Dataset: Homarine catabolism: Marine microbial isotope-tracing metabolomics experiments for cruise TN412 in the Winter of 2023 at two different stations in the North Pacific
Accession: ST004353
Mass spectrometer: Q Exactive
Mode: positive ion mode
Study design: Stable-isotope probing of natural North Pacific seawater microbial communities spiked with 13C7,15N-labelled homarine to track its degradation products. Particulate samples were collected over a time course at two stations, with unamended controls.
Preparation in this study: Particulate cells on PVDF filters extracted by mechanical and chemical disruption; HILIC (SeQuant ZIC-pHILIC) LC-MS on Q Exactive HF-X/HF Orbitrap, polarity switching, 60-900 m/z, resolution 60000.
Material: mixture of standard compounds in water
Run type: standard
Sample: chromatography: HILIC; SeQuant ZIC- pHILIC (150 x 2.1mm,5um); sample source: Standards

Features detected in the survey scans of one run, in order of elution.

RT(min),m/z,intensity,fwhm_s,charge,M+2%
0.04,117.091,1.7e5,6,-,-
0.04,111.081,1.6e5,6,-,-
0.04,170.027,1.5e5,7,-,-
0.04,123.117,1.4e5,6,-,-
0.04,199.169,1.3e5,8,-,-
0.04,137.133,1.2e5,5,-,-
0.04,515.413,7.2e4,5,-,-
0.04,153.091,7.1e4,6,-,-
0.04,445.121,6.8e4,7,-,-
0.04,123.081,6.0e4,6,-,-
0.04,149.096,5.9e4,5,-,-
0.04,129.055,5.7e4,6,-,-
0.04,159.027,5.7e4,6,-,-
0.04,133.101,5.6e4,5,-,-
0.04,133.065,5.6e4,5,-,-
0.04,122.060,4.4e4,31,-,-
0.04,149.132,4.3e4,6,-,-
0.04,185.190,4.3e4,4,-,-
0.04,159.065,4.1e4,6,-,-
0.04,155.070,4.0e4,6,-,-
0.06,107.086,2.2e5,6,-,-
0.06,79.055,2.1e5,5,-,-
0.06,111.117,1.9e5,6,-,-
0.06,93.070,1.9e5,6,-,-
0.06,121.029,1.8e5,6,-,-
0.06,145.122,1.8e5,6,-,-
0.06,121.101,1.8e5,5,-,-
0.06,123.044,1.8e5,5,-,-
0.06,119.086,1.7e5,5,-,-
0.06,97.102,1.6e5,5,-,-
0.06,105.070,1.6e5,6,-,-
0.06,115.112,1.5e5,5,-,-
0.06,135.117,1.5e5,5,-,-
0.06,113.096,1.5e5,6,-,-
0.06,125.096,1.3e5,7,-,-
0.06,143.143,1.3e5,4,-,-
0.06,153.055,1.3e5,5,-,-
0.06,67.055,1.3e5,7,-,-
0.06,129.128,1.3e5,6,-,-
0.06,169.122,1.3e5,6,-,-
0.06,105.034,1.2e5,5,-,-
0.06,103.039,1.1e5,5,-,-
0.06,149.045,1.1e5,5,-,-
0.06,208.043,1.1e5,5,-,-
0.06,151.112,1.1e5,6,-,-
0.06,118.069,1.1e5,10,-,-
0.06,81.034,1.0e5,6,-,-
0.06,157.159,1.0e5,5,-,-
0.06,155.107,9.9e4,6,-,-
0.06,139.039,9.0e4,5,-,-
0.06,153.127,8.6e4,6,-,-
0.06,213.279,8.5e4,5,-,-
0.06,137.060,8.4e4,5,-,-
0.06,94.042,8.2e4,5,-,-
0.06,69.034,8.0e4,5,-,-
0.06,116.053,7.9e4,6,-,-
0.06,125.023,7.9e4,5,-,-
0.06,104.050,7.5e4,4,-,-
0.06,214.904,7.3e4,5,-,-
0.06,117.055,7.3e4,5,-,-
0.06,186.022,6.8e4,3,-,-
0.06,167.107,6.8e4,10,-,-
0.06,169.086,6.8e4,6,-,-
0.06,159.011,6.8e4,5,-,-
0.06,137.096,6.7e4,6,-,-
0.06,149.060,6.6e4,6,-,-
0.06,133.068,5.5e4,5,-,-
0.06,148.039,4.9e4,4,-,-
0.06,171.102,4.9e4,6,-,-
0.06,143.070,4.7e4,6,-,-
0.06,135.044,4.5e4,3,-,-
0.06,131.070,4.1e4,6,-,-
0.06,157.086,4.0e4,6,-,-
0.07,135.081,1.8e5,6,-,-
0.07,127.076,1.5e5,8,-,-
0.07,139.075,1.2e5,6,-,-
0.07,157.122,1.1e5,7,-,-
0.07,125.060,9.6e4,6,-,-
0.07,109.065,9.3e4,6,-,-
0.07,171.138,8.8e4,10,-,-
0.07,136.052,8.2e4,6,-,-
0.07,221.154,6.2e4,5,-,-
0.07,147.044,4.2e4,6,-,-
0.09,228.069,2.1e5,8,-,-
0.09,210.058,2.1e5,8,-,-
0.09,72.045,1.9e5,4,-,-
0.09,354.994,1.8e5,10,-,-
0.09,76.040,1.4e5,3,-,-
0.09,356.989,1.3e5,6,-,-
0.09,100.040,1.2e5,4,-,-
0.09,213.078,8.4e4,6,-,-
0.09,360.987,6.7e4,18,-,-
0.09,88.040,6.5e4,5,-,-
0.09,362.984,6.4e4,17,-,-
0.09,226.054,5.4e4,6,-,-
0.09,185.154,4.1e4,6,-,-
0.10,95.019,1.6e5,14,-,-
0.10,109.076,1.5e5,3,-,-
0.10,87.056,1.3e5,4,-,-
0.10,160.097,1.2e5,4,-,-
0.10,215.164,1.1e5,9,-,-
0.10,116.071,9.5e4,6,-,-
0.10,68.050,7.6e4,10,-,-
0.10,127.087,6.7e4,5,-,-
0.10,98.061,5.1e4,7,-,-
0.12,73.077,2.0e5,4,-,-
0.12,99.092,1.6e5,6,-,-
0.12,94.066,1.6e5,26,-,-
0.12,136.062,1.6e5,7,-,-
0.12,75.056,1.3e5,36,-,-
0.12,128.143,1.3e5,4,-,-
0.12,76.076,9.4e4,4,-,-
0.12,103.087,8.0e4,8,-,-
0.12,89.071,7.9e4,7,-,-
0.12,136.076,5.4e4,8,-,-
0.12,117.066,5.2e4,15,-,-
0.12,84.081,4.4e4,16,-,-
0.13,486.840,2.1e5,10,-,-
0.13,442.901,1.4e5,8,-,-
0.13,369.135,1.3e5,25,-,-
0.13,340.268,1.2e5,45,-,-
0.13,319.895,1.2e5,12,-,-
0.13,530.829,1.1e5,8,-,-
0.13,253.924,1.0e5,7,-,-
0.13,521.358,1.0e5,3,-,-
0.13,358.893,9.3e4,15,-,-
0.13,727.821,9.2e4,5,-,-
0.13,884.793,9.2e4,8,-,-
0.13,643.838,8.6e4,6,-,-
0.13,590.856,7.9e4,4,-,-
0.13,862.811,5.4e4,9,-,-
0.13,148.097,4.3e4,6,-,-
0.13,144.102,4.0e4,12,-,-
0.13,136.971,3.9e4,19,-,-
0.13,123.907,3.6e4,9,-,-
0.13,143.118,3.6e4,7,-,-
0.13,227.300,3.5e4,8,-,-
0.15,520.355,1.7e5,29,-,-
0.15,508.847,1.6e5,10,-,-
0.15,552.811,1.6e5,12,-,-
0.15,694.848,1.6e5,11,-,-
0.15,144.927,1.2e5,20,-,-
0.15,778.829,1.1e5,7,-,-
0.15,354.099,9.5e4,24,-,-
0.15,663.849,6.8e4,6,-,-
0.15,822.794,6.7e4,14,-,-
0.15,193.095,6.2e4,9,-,-
0.15,103.095,6.1e4,19,-,-
0.15,312.229,5.7e4,5,-,-
0.15,636.793,5.7e4,13,-,-
0.15,760.792,5.4e4,6,-,-
0.15,66.035,4.8e4,13,-,-
0.15,696.820,4.7e4,9,-,-
0.15,316.188,4.2e4,7,-,-
0.16,592.829,1.5e5,7,-,-
0.16,738.811,1.0e5,11,-,-
0.16,758.821,5.7e4,26,-,-
0.18,800.812,1.6e5,12,-,-
0.18,436.342,7.7e4,6,-,-
0.18,256.059,7.1e4,43,-,-
0.18,362.093,6.8e4,16,-,-
0.18,705.839,6.5e4,9,-,-
0.18,216.096,5.6e4,8,-,-
0.18,532.439,5.6e4,23,-,-
0.18,359.887,5.5e4,7,-,-
0.18,334.944,5.5e4,22,-,-
0.18,60.064,4.7e4,38,-,-
0.18,250.892,4.6e4,6,-,-
0.18,228.123,4.2e4,33,-,-
0.18,400.916,3.2e4,4,-,-
0.20,676.811,9.3e4,11,-,-
0.20,290.269,6.1e4,39,-,-
0.20,252.025,5.7e4,29,-,-
0.21,362.023,7.3e4,11,-,-
0.21,149.014,6.8e4,26,-,-
0.21,169.950,5.2e4,14,-,-
0.21,78.956,2.7e4,15,-,-
0.23,698.794,5.9e4,16,-,-
0.23,147.959,3.7e4,14,-,-
0.23,101.060,3.7e4,36,-,-
0.23,324.217,3.4e4,8,-,-
0.24,212.033,1.3e5,57,-,-
0.24,358.234,9.0e4,38,-,-
0.24,286.213,5.4e4,55,-,-
0.26,169.980,6.0e4,16,-,-
0.26,329.280,4.3e4,7,-,-
0.26,265.104,3.4e4,18,-,-
0.26,151.012,3.2e4,17,-,-
0.28,107.967,7.1e4,16,-,-
0.28,215.077,4.5e4,10,-,-
0.28,460.269,3.7e4,9,-,-
0.28,601.847,3.3e4,15,-,-
0.29,60.082,5.4e4,34,-,-
0.29,431.384,3.6e4,39,-,-
0.29,111.081,3.6e4,16,-,-
0.31,199.181,3.6e4,7,-,-
0.31,147.102,2.9e4,9,-,-
0.32,141.113,3.5e4,17,-,-
0.32,239.149,3.3e4,18,-,-
0.32,125.096,3.0e4,14,-,-
